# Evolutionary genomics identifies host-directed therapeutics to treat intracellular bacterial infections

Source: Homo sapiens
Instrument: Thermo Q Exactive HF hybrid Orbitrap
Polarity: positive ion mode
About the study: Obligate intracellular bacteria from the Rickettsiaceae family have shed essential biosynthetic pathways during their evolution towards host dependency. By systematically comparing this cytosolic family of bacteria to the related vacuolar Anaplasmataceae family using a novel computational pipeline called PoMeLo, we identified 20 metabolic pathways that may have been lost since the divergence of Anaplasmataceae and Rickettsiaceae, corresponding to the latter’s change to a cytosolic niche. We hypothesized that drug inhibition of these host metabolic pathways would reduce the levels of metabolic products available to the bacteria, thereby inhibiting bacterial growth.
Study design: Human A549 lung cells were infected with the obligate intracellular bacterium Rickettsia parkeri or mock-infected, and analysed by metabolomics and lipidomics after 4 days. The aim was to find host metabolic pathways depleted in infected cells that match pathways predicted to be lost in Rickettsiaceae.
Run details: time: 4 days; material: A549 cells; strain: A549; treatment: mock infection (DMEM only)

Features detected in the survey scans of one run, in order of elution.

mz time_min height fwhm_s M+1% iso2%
880.6785 6.87 1.7e6 8 - -
851.6365 6.87 1.4e6 5 - -
1520.2481 6.87 9.5e5 5 - -
788.9255 6.87 9.4e5 5 - -
706.5760 6.88 2.9e6 6 - -
1574.3381 6.88 2.8e6 4 98 -
845.7200 6.88 1.3e6 5 - -
1577.3097 6.88 1.2e6 5 - -
801.6166 6.88 9.0e5 4 - -
733.5576 6.88 8.6e5 3 - -
1231.5146 6.89 1.2e6 5 - -
796.6210 6.89 1.2e6 1 - -
611.5620 6.89 9.8e5 4 - -
794.6054 6.89 7.2e5 4 - -
792.6384 6.90 4.3e6 5 26 -
646.5985 6.90 3.1e6 3 28 -
651.5531 6.90 1.2e6 3 - -
644.5969 6.90 8.6e5 11 - -
809.6513 6.91 5.5e6 4 56 15
1569.2684 6.91 2.2e6 8 104 -
662.6065 6.91 1.7e6 5 - -
812.6158 6.91 1.4e6 5 - -
855.6980 6.91 8.3e5 4 - -
786.6383 6.92 6.2e6 13 - -
419.3523 6.92 6.2e6 4 20 -
531.4778 6.92 3.0e6 4 - -
576.5357 6.92 2.2e6 4 - -
632.5990 6.92 1.6e6 3 - -
641.5123 6.92 1.4e6 3 - -
618.5827 6.92 9.8e5 4 - -
825.6563 6.93 1.0e7 6 - -
812.6552 6.93 3.3e6 11 - -
569.4335 6.93 1.6e6 4 29 -
736.6456 6.93 1.1e6 3 - -
1573.2388 6.93 1.1e6 5 - -
860.6847 6.93 7.8e5 7 - -
899.6565 6.93 7.3e5 10 - -
733.5939 6.94 5.6e6 6 26 -
874.7005 6.94 3.8e6 5 55 -
841.7072 6.95 8.4e6 6 - -
